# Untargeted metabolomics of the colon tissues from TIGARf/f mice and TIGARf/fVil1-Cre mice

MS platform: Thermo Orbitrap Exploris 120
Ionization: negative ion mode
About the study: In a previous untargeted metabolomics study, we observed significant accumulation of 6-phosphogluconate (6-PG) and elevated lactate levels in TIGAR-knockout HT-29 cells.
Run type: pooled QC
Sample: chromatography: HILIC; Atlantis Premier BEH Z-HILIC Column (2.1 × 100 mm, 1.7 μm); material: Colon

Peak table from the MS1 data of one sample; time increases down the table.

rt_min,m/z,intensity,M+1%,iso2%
1.37,668.1379,4.8e5,-,-
1.37,110.0248,4.6e6,-,-
1.38,196.0087,5.0e5,-,-
1.38,152.0354,2.1e6,-,-
1.38,82.0298,6.5e5,-,-
1.38,182.0459,5.1e5,-,-
1.39,111.0201,4.5e6,-,-
1.39,667.1344,1.8e6,-,-
1.39,116.9286,1.4e6,-,-
1.39,210.0078,9.5e5,-,-
1.39,202.1085,8.8e5,11,-
1.39,195.0162,6.2e5,-,-
1.39,417.0563,4.8e5,-,-
1.39,379.1003,4.9e6,15,2
1.39,87.0451,1.8e6,-,-
1.39,194.0493,1.1e6,10,7
1.40,92.0254,2.9e6,6,-
1.40,342.9870,1.5e6,-,-
1.40,112.0517,1.1e6,-,-
1.40,220.0649,9.7e5,-,-
1.40,112.0405,8.8e5,-,-
1.40,244.0599,7.6e5,-,-
1.40,110.0248,4.3e6,-,-
1.40,375.1404,2.0e6,-,-
1.40,153.0306,2.0e6,-,-
1.40,749.4275,1.8e6,39,10
1.40,181.9952,1.3e6,-,-
1.40,140.0354,1.0e6,-,-
1.40,619.2889,6.4e5,37,-
1.40,204.0336,5.1e5,-,-
1.40,423.0643,5.1e5,-,-
1.40,151.0401,4.9e5,-,-
1.40,131.0714,4.5e6,7,-
1.40,825.1548,7.8e5,-,-
1.40,402.0858,7.7e5,14,-
1.40,172.0980,7.0e5,13,-
1.40,126.9051,6.3e5,-,-
1.40,192.0667,5.6e5,-,-
1.40,234.9566,5.3e5,-,-
1.41,92.0254,2.7e6,7,-
1.41,136.0283,1.5e6,7,-
1.41,483.0856,1.3e6,19,-
1.42,168.9895,2.2e6,10,-
1.42,559.1033,1.1e6,21,-
1.42,257.1760,6.4e5,-,-
1.42,473.1453,7.8e5,-,-
1.43,397.1362,6.9e5,-,-
1.43,361.1248,6.9e5,-,-
1.43,571.2892,4.7e5,31,-
1.43,158.0823,6.5e5,12,-
1.43,126.9051,6.4e5,-,-
1.43,190.0544,6.0e5,11,-
1.43,191.0733,4.0e5,-,-
1.44,112.0517,1.3e6,7,-
1.44,153.0671,5.5e5,-,-
1.45,71.0503,6.0e5,-,-
1.45,572.2188,4.8e5,-,-
1.45,375.0544,4.6e5,21,-
1.45,112.0405,1.2e6,-,-
1.45,167.9796,7.6e5,-,-
1.46,202.0722,2.6e6,11,-
1.46,112.0405,1.2e6,-,-
1.46,220.0089,7.6e5,10,-
1.46,217.0890,5.1e5,-,-
1.47,321.0196,5.5e5,-,-
1.47,217.0344,4.7e5,-,-
1.47,238.0489,4.6e5,-,-
1.48,71.0139,4.8e5,-,-
1.49,263.0233,7.7e5,11,-
1.50,141.0170,1.3e6,-,-
1.52,168.9894,2.1e6,-,-
1.52,197.9064,6.0e5,22,-
1.52,101.0608,4.7e5,-,-
1.53,401.8983,5.2e5,-,-
1.53,161.9136,9.4e5,-,-
1.53,225.9266,9.1e5,-,-
1.53,231.9436,8.3e5,-,-
1.53,111.0200,7.7e5,-,-
1.54,152.9114,2.7e6,-,-
1.54,106.9185,1.0e6,-,-
1.54,209.9490,4.5e6,14,15
1.54,676.3848,1.7e6,33,7
1.54,247.8923,1.5e6,8,28
1.54,197.9064,8.3e5,16,42
1.54,761.3624,6.2e5,35,-
1.54,161.9136,8.5e5,-,-
1.56,111.0200,8.1e5,-,-
1.56,195.0663,3.9e5,15,-
1.57,87.0451,4.9e6,-,-
1.57,117.0558,3.0e6,-,-
1.57,168.9894,2.3e6,-,-
1.57,141.0170,1.2e6,-,-
1.58,152.9114,1.4e6,-,-
1.59,87.0451,5.0e6,-,-
1.59,168.9894,2.1e6,-,-
1.59,142.9986,5.6e5,-,-
1.59,99.0088,5.2e5,-,-
1.59,173.0091,5.0e5,-,-
1.61,254.0154,1.4e6,-,-
1.61,99.0088,8.3e5,-,-
1.61,85.0295,5.1e5,-,-
1.62,117.0557,3.0e6,-,-
1.62,142.9986,1.3e6,-,-
1.62,72.9931,9.5e5,-,-
1.63,141.0170,1.8e6,-,-
1.63,151.0262,1.0e6,-,-
1.64,99.0088,1.0e6,-,-
1.64,226.9964,7.3e5,-,-
1.64,142.9986,1.6e6,-,-
1.64,173.0092,1.6e6,8,1
1.64,72.9931,1.1e6,-,-
1.64,129.0194,7.6e5,6,-
1.64,111.0200,7.3e5,-,-
1.64,190.0543,5.7e5,-,-
1.64,100.0040,4.7e5,-,-
1.66,168.9894,1.9e6,-,-
1.66,146.9660,9.1e5,-,-
1.67,72.9931,1.2e6,4,-
1.68,300.1817,3.9e5,-,-
1.68,176.0387,6.4e5,-,-
1.68,177.0227,5.1e5,-,-
1.69,89.0244,6.2e5,-,-
1.69,119.9761,4.7e5,-,-
1.69,71.0139,4.7e5,-,-
1.69,151.0227,4.2e5,-,-
1.70,325.0416,3.6e6,11,1
1.70,417.1187,1.4e6,-,-
1.70,99.0088,9.5e5,-,-
1.70,152.0232,9.1e5,-,-
1.70,190.0543,7.2e5,9,-
1.70,85.0295,5.9e5,-,-
1.70,151.0293,5.2e5,11,-
1.70,151.0221,5.1e5,-,-
1.70,180.0336,4.6e6,6,5
1.70,250.9514,1.9e6,-,-
1.70,168.9894,1.9e6,-,-
1.70,236.0040,1.9e6,-,-
1.70,142.9986,1.2e6,-,-
1.70,165.0557,7.6e5,-,-
1.71,80.9652,7.9e5,-,-
1.71,225.0075,3.9e5,-,-
1.72,111.0200,7.8e5,-,-
1.72,190.0543,6.4e5,-,-
1.73,99.0088,7.7e5,-,-
1.73,337.0338,9.6e5,11,6
1.73,168.9894,1.8e6,-,-
1.73,72.9931,5.7e5,-,-
1.74,247.9959,1.7e6,5,5
1.74,349.0252,8.7e5,10,11
1.74,89.0244,8.7e5,-,-
1.74,138.0032,8.5e5,-,-
1.74,71.0139,5.4e5,-,-
1.74,80.9652,1.4e6,-,-
1.75,103.0037,5.1e5,-,-
1.75,99.0088,6.8e5,-,-
1.76,168.9893,1.9e6,-,-
1.76,247.9959,1.4e6,6,-
1.76,152.0232,7.4e5,-,-
1.76,142.9986,9.2e5,-,-
1.77,103.0037,6.6e5,-,-
1.77,75.0088,4.1e5,-,-
1.78,152.0232,8.3e5,-,-
1.79,117.0558,4.2e6,6,-
1.79,176.0387,6.2e5,-,-
1.79,168.9894,1.7e6,-,-
1.79,146.9660,5.9e5,-,-
1.79,127.0401,4.7e5,9,-
1.80,80.9652,1.4e6,-,-
1.80,142.9986,8.9e5,-,-
1.80,135.0310,4.9e5,-,-
1.80,164.0216,9.8e5,-,-
1.80,85.0043,4.9e5,-,-
1.81,151.0224,4.8e5,-,-
1.82,79.9573,4.8e5,-,-
1.82,453.0807,5.3e5,21,-
1.83,87.0451,1.9e6,-,-
1.83,80.9652,1.5e6,-,-
1.83,165.0141,1.1e6,-,-
1.83,127.0401,6.2e5,-,-
1.84,152.0232,1.1e6,-,-
1.84,103.0037,5.9e5,-,-
1.84,163.0612,5.8e5,-,-
1.84,249.0075,1.1e6,-,-
1.84,766.3011,7.7e5,-,-
1.84,99.0088,6.0e5,-,-
1.85,108.0204,3.6e6,-,-
1.85,203.0866,5.8e5,-,-
1.85,165.0557,4.4e5,-,-
1.85,167.0210,4.0e5,-,-
1.85,111.0200,8.1e5,-,-
1.85,85.0295,7.0e5,-,-
1.86,87.0088,4.6e6,-,-
1.86,71.0139,1.3e6,-,-
1.86,788.2832,5.9e5,32,12
1.86,307.1048,4.4e5,20,-
1.86,168.9894,1.7e6,-,-
1.86,441.0885,1.1e6,-,-
1.86,173.0092,8.0e5,-,-
1.86,498.2203,4.7e5,-,-
1.87,99.0088,5.6e5,-,-
